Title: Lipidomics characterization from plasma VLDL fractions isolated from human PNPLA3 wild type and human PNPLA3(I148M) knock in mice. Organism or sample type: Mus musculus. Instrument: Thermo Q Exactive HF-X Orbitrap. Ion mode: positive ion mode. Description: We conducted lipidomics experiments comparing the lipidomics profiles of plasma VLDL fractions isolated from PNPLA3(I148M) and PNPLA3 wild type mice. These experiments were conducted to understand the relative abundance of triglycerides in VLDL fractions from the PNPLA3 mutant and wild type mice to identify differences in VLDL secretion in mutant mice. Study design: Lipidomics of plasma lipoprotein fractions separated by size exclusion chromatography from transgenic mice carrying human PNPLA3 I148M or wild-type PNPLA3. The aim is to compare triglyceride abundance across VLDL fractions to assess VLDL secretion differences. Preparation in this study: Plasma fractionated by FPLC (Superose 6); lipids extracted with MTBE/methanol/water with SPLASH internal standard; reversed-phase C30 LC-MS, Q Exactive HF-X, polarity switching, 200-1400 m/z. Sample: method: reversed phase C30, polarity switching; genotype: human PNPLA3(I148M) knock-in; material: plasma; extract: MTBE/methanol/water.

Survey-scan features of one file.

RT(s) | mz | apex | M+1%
842 | 331.0316 | 1.0e5 | -
843 | 604.5511 | 1.3e5 | -
843 | 222.1349 | 1.2e5 | -
843 | 736.5767 | 1.1e5 | -
843 | 230.1751 | 1.0e5 | -
843 | 248.1868 | 1.0e5 | -
845 | 285.2981 | 1.0e5 | -
845 | 372.2802 | 1.0e5 | -
846 | 295.2243 | 1.4e5 | -
846 | 240.1531 | 1.4e5 | -
846 | 335.2554 | 1.0e5 | -
847 | 339.1776 | 2.1e5 | -
847 | 239.0802 | 1.4e5 | -
848 | 782.5686 | 2.2e5 | -
848 | 254.1694 | 1.1e5 | -
848 | 770.6910 | 1.1e5 | -
849 | 256.0869 | 1.8e5 | -
849 | 557.4461 | 1.6e5 | -
849 | 429.3189 | 1.3e5 | -
849 | 542.4269 | 1.3e5 | -
849 | 340.3323 | 1.1e5 | -
849 | 392.2881 | 1.0e5 | -
851 | 230.1752 | 1.2e5 | -
852 | 203.1504 | 1.3e5 | -
852 | 238.1661 | 1.1e5 | -
852 | 208.1333 | 1.1e5 | -
853 | 672.5261 | 2.1e5 | -
853 | 233.1536 | 1.4e5 | -
853 | 291.2538 | 1.2e5 | -
853 | 309.1673 | 1.1e5 | -
853 | 255.1450 | 1.2e5 | -
853 | 240.1706 | 1.2e5 | -
853 | 381.3405 | 1.1e5 | -
854 | 477.4784 | 2.9e5 | -
854 | 257.1723 | 1.6e5 | -
854 | 240.1900 | 1.2e5 | -
854 | 265.0908 | 1.1e5 | -
854 | 356.9094 | 1.0e5 | -
854 | 327.2019 | 1.0e5 | -
854 | 249.1463 | 1.0e5 | -
855 | 792.5537 | 2.2e5 | 43
855 | 378.3212 | 1.2e5 | -
855 | 227.2118 | 1.2e5 | -
856 | 634.5411 | 4.4e5 | 47
856 | 290.2339 | 1.7e5 | -
856 | 356.2853 | 1.3e5 | -
856 | 264.1811 | 1.0e5 | -
857 | 726.4634 | 1.2e5 | -
857 | 478.4816 | 1.1e5 | -
858 | 537.3956 | 1.7e5 | -
858 | 372.2803 | 1.0e5 | -
859 | 321.2643 | 1.3e5 | -
859 | 295.2492 | 1.1e5 | -
860 | 532.4401 | 1.4e5 | -
860 | 216.1457 | 1.2e5 | -
860 | 268.1021 | 1.0e5 | -
861 | 240.1453 | 1.9e5 | -
861 | 577.5131 | 1.2e5 | -
861 | 281.1599 | 1.0e5 | -
861 | 405.1256 | 1.5e5 | -
861 | 224.1501 | 1.4e5 | -
861 | 343.0450 | 1.3e5 | -
862 | 537.5359 | 3.7e5 | -
862 | 559.5182 | 2.5e5 | -
862 | 832.5839 | 1.6e5 | -
864 | 243.0194 | 2.0e5 | -
864 | 226.0120 | 1.4e5 | -
864 | 208.1333 | 1.1e5 | -
865 | 277.0693 | 1.6e5 | -
866 | 665.6001 | 2.1e5 | -
866 | 219.0859 | 1.3e5 | -
866 | 538.5393 | 1.3e5 | -
866 | 211.1692 | 1.1e5 | -
867 | 366.1395 | 1.6e5 | -
867 | 494.4764 | 1.5e5 | -
867 | 1112.9663 | 1.4e5 | -
867 | 266.1386 | 1.2e5 | -
867 | 585.4773 | 1.1e5 | -
867 | 345.0474 | 1.1e5 | -
867 | 629.5034 | 1.1e5 | -
868 | 224.9278 | 1.6e5 | -
868 | 209.1649 | 1.5e5 | -
868 | 546.2857 | 1.2e5 | -
868 | 1068.9430 | 4.5e5 | 61
868 | 981.8606 | 4.4e5 | 67
868 | 245.9632 | 2.7e5 | -
868 | 246.2141 | 1.8e5 | -
868 | 1096.9703 | 1.7e5 | 70
868 | 1053.9273 | 1.6e5 | -
868 | 305.0291 | 1.6e5 | -
868 | 251.4589 | 1.4e5 | -
868 | 246.2220 | 1.3e5 | -
868 | 356.9095 | 1.1e5 | -
869 | 1003.8419 | 4.7e5 | 79
869 | 1041.9295 | 4.2e5 | -
869 | 998.8867 | 2.8e5 | 87
869 | 1158.0121 | 2.4e5 | 93
869 | 245.9713 | 1.8e5 | -
869 | 364.3055 | 1.5e5 | -
869 | 747.5235 | 1.4e5 | -
869 | 413.3241 | 1.4e5 | -
869 | 275.1171 | 1.3e5 | -
869 | 248.1870 | 1.3e5 | -
869 | 645.4984 | 1.3e5 | -
869 | 475.4625 | 1.2e5 | -
869 | 248.0454 | 1.2e5 | -
869 | 331.2090 | 1.2e5 | -
869 | 267.1931 | 1.1e5 | -
869 | 663.6396 | 1.1e5 | -
869 | 251.7099 | 1.0e5 | -
870 | 1067.9448 | 2.6e5 | -
870 | 1048.9745 | 1.8e5 | -
870 | 961.8911 | 1.7e5 | -
870 | 274.2014 | 1.6e5 | -
870 | 748.5225 | 1.3e5 | -
870 | 217.1197 | 1.3e5 | -
870 | 207.1493 | 1.1e5 | -
870 | 414.2697 | 1.1e5 | -
871 | 1051.9708 | 2.2e5 | 51
871 | 1022.9596 | 1.5e5 | -
871 | 1113.9694 | 1.3e5 | -
871 | 302.2337 | 1.3e5 | -
871 | 212.1759 | 1.1e5 | -
871 | 321.2644 | 1.0e5 | -
872 | 1007.9433 | 2.1e5 | 77
872 | 211.0927 | 1.9e5 | -
873 | 513.4198 | 1.6e5 | -
873 | 216.1594 | 1.3e5 | -
873 | 496.3850 | 1.3e5 | -
874 | 242.0348 | 2.3e5 | -
874 | 226.0121 | 1.8e5 | -
875 | 240.1899 | 1.2e5 | -
875 | 343.2243 | 1.3e5 | -
876 | 808.5841 | 2.1e5 | 49
877 | 392.2879 | 1.4e5 | -
877 | 241.0957 | 1.1e5 | -
878 | 233.1536 | 1.3e5 | -
878 | 208.1333 | 1.2e5 | -
878 | 216.1457 | 1.2e5 | -
878 | 393.3340 | 1.1e5 | -
879 | 768.5547 | 3.3e5 | 45
879 | 723.5150 | 1.4e5 | -
879 | 203.1504 | 1.2e5 | -
879 | 551.2411 | 1.1e5 | -
880 | 381.3405 | 1.3e5 | -
880 | 679.6353 | 1.3e5 | -
880 | 279.1576 | 1.2e5 | -
880 | 266.1385 | 1.2e5 | -
880 | 235.1916 | 1.1e5 | -
880 | 564.5359 | 1.0e5 | -
881 | 261.0659 | 4.4e5 | -
881 | 560.5252 | 2.3e5 | -
881 | 248.0454 | 1.4e5 | -
881 | 786.6866 | 1.3e5 | -
881 | 546.2857 | 1.2e5 | -
881 | 340.3323 | 1.2e5 | -
881 | 668.6183 | 1.1e5 | -
881 | 277.2021 | 1.1e5 | -
881 | 372.2804 | 1.1e5 | -
881 | 302.3053 | 1.1e5 | -
881 | 629.5036 | 1.1e5 | -
881 | 565.4809 | 1.0e5 | -
882 | 647.5591 | 3.4e5 | -
882 | 421.3516 | 1.3e5 | -
882 | 364.3057 | 1.2e5 | -
882 | 271.1765 | 1.1e5 | -
882 | 578.5708 | 1.0e5 | -
882 | 251.2231 | 1.1e5 | -
882 | 476.3070 | 1.1e5 | -
882 | 248.1868 | 1.1e5 | -
883 | 625.5769 | 1.4e5 | -
883 | 331.2092 | 1.2e5 | -
883 | 217.1197 | 1.1e5 | -
883 | 258.1562 | 1.0e5 | -
884 | 684.5575 | 2.0e5 | -
884 | 648.5629 | 1.8e5 | -
884 | 256.1907 | 1.3e5 | -
885 | 730.6844 | 1.4e5 | -
886 | 329.0292 | 1.3e5 | -
887 | 356.9094 | 1.3e5 | -
887 | 430.3643 | 1.2e5 | -
888 | 705.5913 | 1.3e5 | -
889 | 293.2087 | 1.1e5 | -
889 | 337.1981 | 1.0e5 | -
890 | 429.3190 | 1.3e5 | -
890 | 343.0449 | 1.1e5 | -
891 | 328.2846 | 1.0e5 | -
892 | 744.5546 | 3.0e5 | 56
892 | 256.1908 | 1.3e5 | -
892 | 307.2491 | 1.2e5 | -
892 | 321.2642 | 1.2e5 | -
892 | 577.5131 | 1.2e5 | -
892 | 496.3850 | 1.2e5 | -
892 | 226.0121 | 1.1e5 | -
892 | 263.1868 | 1.0e5 | -
893 | 532.5302 | 1.5e5 | -
893 | 668.6183 | 1.3e5 | -
893 | 512.3013 | 1.1e5 | -
893 | 747.5240 | 1.0e5 | -
895 | 220.9347 | 1.2e5 | -
896 | 339.2140 | 1.2e5 | -
897 | 578.5708 | 1.1e5 | -
897 | 714.6593 | 1.1e5 | -
897 | 302.2337 | 1.0e5 | -
899 | 295.2242 | 1.5e5 | -
899 | 335.2192 | 1.1e5 | -
899 | 224.9273 | 1.1e5 | -
900 | 585.4774 | 1.3e5 | -
900 | 204.1240 | 1.2e5 | -
901 | 230.1752 | 1.2e5 | -
901 | 327.2019 | 1.1e5 | -
901 | 645.4983 | 1.0e5 | -
902 | 209.1649 | 1.3e5 | -
902 | 339.0515 | 1.1e5 | -
903 | 790.5894 | 1.6e5 | -
903 | 364.3057 | 1.2e5 | -
905 | 240.1808 | 1.3e5 | -
906 | 251.2230 | 1.2e5 | -
906 | 240.1900 | 1.1e5 | -
907 | 503.4938 | 1.1e5 | -
907 | 546.2858 | 1.1e5 | -
907 | 512.3014 | 1.2e5 | -
907 | 208.1333 | 1.1e5 | -
907 | 689.6442 | 1.1e5 | -
908 | 629.5035 | 1.3e5 | -
908 | 275.2775 | 1.1e5 | -
908 | 679.6352 | 1.0e5 | -
908 | 219.0860 | 1.0e5 | -
909 | 277.0693 | 1.5e5 | -
909 | 226.0121 | 1.4e5 | -
909 | 497.4247 | 1.4e5 | -
910 | 660.5571 | 1.3e5 | -
910 | 245.1362 | 1.1e5 | -
911 | 251.1254 | 1.2e5 | -
912 | 475.4627 | 1.1e5 | -
914 | 364.3057 | 1.2e5 | -
914 | 223.0701 | 1.2e5 | -
914 | 372.2802 | 1.1e5 | -
915 | 263.1867 | 1.2e5 | -
915 | 261.2425 | 1.1e5 | -
915 | 747.5667 | 1.1e5 | -
915 | 293.1969 | 1.0e5 | -
915 | 339.0516 | 1.0e5 | -
916 | 240.1809 | 1.2e5 | -
916 | 476.3070 | 1.1e5 | -
916 | 216.1457 | 1.1e5 | -
916 | 413.3241 | 1.1e5 | -
916 | 430.3644 | 1.1e5 | -
916 | 246.1203 | 1.1e5 | -
917 | 241.0697 | 1.4e5 | -
917 | 265.1773 | 1.1e5 | -
918 | 550.5394 | 1.7e5 | -
918 | 233.1537 | 1.3e5 | -
918 | 277.2021 | 1.2e5 | -
919 | 288.9219 | 2.3e5 | -
920 | 220.9347 | 1.3e5 | -
920 | 271.1765 | 1.2e5 | -
920 | 217.1196 | 1.2e5 | -
920 | 432.2385 | 1.0e5 | -
921 | 496.3852 | 1.2e5 | -
921 | 282.1176 | 1.2e5 | -
921 | 219.0860 | 1.1e5 | -
922 | 256.1907 | 1.2e5 | -
922 | 230.1752 | 1.1e5 | -
922 | 381.3405 | 1.1e5 | -
922 | 667.6632 | 1.0e5 | -
923 | 595.5239 | 1.1e5 | -
923 | 245.1362 | 1.1e5 | -
924 | 549.5365 | 3.7e5 | -
924 | 1011.9073 | 1.3e5 | -
924 | 534.5446 | 1.1e5 | -
924 | 689.6438 | 1.0e5 | -
925 | 228.1169 | 1.3e5 | -
925 | 339.3735 | 1.1e5 | -
925 | 263.1866 | 1.0e5 | -
926 | 786.6858 | 1.2e5 | -
926 | 309.1674 | 1.1e5 | -
926 | 536.5052 | 1.1e5 | -
927 | 293.2087 | 1.4e5 | -
927 | 343.0450 | 1.2e5 | -
928 | 800.6179 | 1.9e5 | 61
928 | 216.1596 | 1.1e5 | -
928 | 270.1560 | 1.1e5 | -
928 | 226.0121 | 1.0e5 | -
929 | 302.2337 | 1.4e5 | -
929 | 302.3054 | 1.4e5 | -
929 | 665.6002 | 1.2e5 | -
929 | 353.2298 | 1.1e5 | -
929 | 758.2228 | 1.1e5 | -
930 | 393.3344 | 1.3e5 | -
930 | 496.3852 | 1.2e5 | -
930 | 241.0957 | 1.2e5 | -
930 | 211.1441 | 1.1e5 | -
931 | 408.3323 | 1.6e5 | -
931 | 216.1457 | 1.3e5 | -
931 | 413.3239 | 1.3e5 | -
931 | 212.1758 | 1.2e5 | -
931 | 551.2411 | 1.2e5 | -
932 | 343.2244 | 1.4e5 | -
932 | 546.2859 | 1.4e5 | -
932 | 679.6355 | 1.2e5 | -
932 | 272.9698 | 1.1e5 | -
932 | 605.5989 | 1.6e5 | -
932 | 331.2092 | 1.4e5 | -
933 | 610.5415 | 2.2e5 | -
933 | 392.2879 | 1.3e5 | -
933 | 409.2552 | 1.1e5 | -
933 | 264.1813 | 1.0e5 | -
933 | 328.2847 | 1.0e5 | -
934 | 207.1493 | 1.1e5 | -
935 | 1011.9072 | 2.5e5 | -
935 | 641.5119 | 1.9e5 | -
935 | 356.9094 | 1.3e5 | -
936 | 429.3189 | 1.3e5 | -
936 | 240.1900 | 1.2e5 | -
937 | 1033.8896 | 1.9e5 | 65
937 | 249.1557 | 1.2e5 | -
937 | 965.9141 | 1.1e5 | -
938 | 1012.9112 | 1.7e5 | -
938 | 785.6538 | 1.5e5 | -
938 | 428.3888 | 1.3e5 | -
938 | 381.3406 | 1.3e5 | -
938 | 585.4776 | 1.2e5 | -
938 | 218.1081 | 1.2e5 | -
938 | 414.2699 | 1.0e5 | -
938 | 437.1935 | 1.0e5 | -
939 | 229.1047 | 1.4e5 | -
939 | 313.9964 | 1.1e5 | -
939 | 293.1723 | 1.3e5 | -
939 | 268.1022 | 1.3e5 | -
939 | 601.4722 | 1.2e5 | -
940 | 271.1765 | 1.2e5 | -
941 | 208.1332 | 1.3e5 | -
941 | 249.1463 | 1.2e5 | -
941 | 337.1606 | 1.1e5 | -
941 | 407.3349 | 1.1e5 | -
942 | 432.2383 | 1.2e5 | -
942 | 405.1258 | 1.2e5 | -
943 | 550.6292 | 1.2e5 | -
943 | 409.3719 | 1.1e5 | -
943 | 340.3324 | 1.1e5 | -
944 | 494.4764 | 1.4e5 | -
944 | 339.2140 | 1.4e5 | -
944 | 321.2035 | 1.1e5 | -
945 | 364.3057 | 1.1e5 | -
946 | 245.1721 | 1.8e5 | -
946 | 762.6008 | 1.6e5 | -
946 | 665.5982 | 1.4e5 | -
946 | 266.1476 | 1.3e5 | -
946 | 429.3189 | 1.1e5 | -
947 | 637.6250 | 1.3e5 | -
947 | 381.3405 | 1.2e5 | -
947 | 279.1579 | 1.0e5 | -
947 | 204.1240 | 1.4e5 | -
948 | 641.5984 | 3.7e5 | 54
948 | 621.6297 | 1.9e5 | -
948 | 643.6109 | 1.7e5 | -
948 | 291.2536 | 1.3e5 | -
948 | 211.1693 | 1.1e5 | -
948 | 263.1866 | 1.0e5 | -
949 | 243.0195 | 1.5e5 | -
949 | 275.1168 | 1.3e5 | -
950 | 226.0122 | 1.3e5 | -
950 | 210.0852 | 1.1e5 | -
951 | 730.6609 | 1.3e5 | -
951 | 364.3055 | 1.1e5 | -
952 | 632.5826 | 1.6e5 | -
952 | 277.2021 | 1.2e5 | -
953 | 550.8755 | 4.7e5 | -
953 | 811.6694 | 3.3e5 | 66
953 | 313.1168 | 1.6e5 | -
953 | 475.4626 | 1.3e5 | -
953 | 372.2804 | 1.3e5 | -
953 | 222.1348 | 1.2e5 | -
953 | 209.1648 | 1.2e5 | -
953 | 282.1176 | 1.1e5 | -
953 | 354.2852 | 1.0e5 | -
954 | 786.6858 | 1.4e5 | -
954 | 987.8950 | 1.3e5 | -
954 | 305.0292 | 1.1e5 | -
954 | 346.3331 | 3.2e5 | -
954 | 333.2398 | 1.5e5 | -
954 | 240.1899 | 1.4e5 | -
954 | 246.2428 | 1.2e5 | -
954 | 432.2382 | 1.1e5 | -
955 | 299.2581 | 3.1e5 | -
955 | 570.5476 | 2.7e5 | -
955 | 488.5041 | 1.3e5 | -
955 | 747.5235 | 1.2e5 | 76
955 | 770.6906 | 1.2e5 | -
955 | 726.6080 | 1.1e5 | -
955 | 689.6439 | 1.1e5 | -
955 | 759.6739 | 1.1e5 | -
955 | 212.1758 | 1.1e5 | -
955 | 302.3054 | 1.1e5 | -
955 | 668.6179 | 1.1e5 | -
956 | 393.3338 | 1.2e5 | -
956 | 437.1934 | 1.2e5 | -
956 | 409.2550 | 1.1e5 | -
956 | 221.1012 | 1.1e5 | -
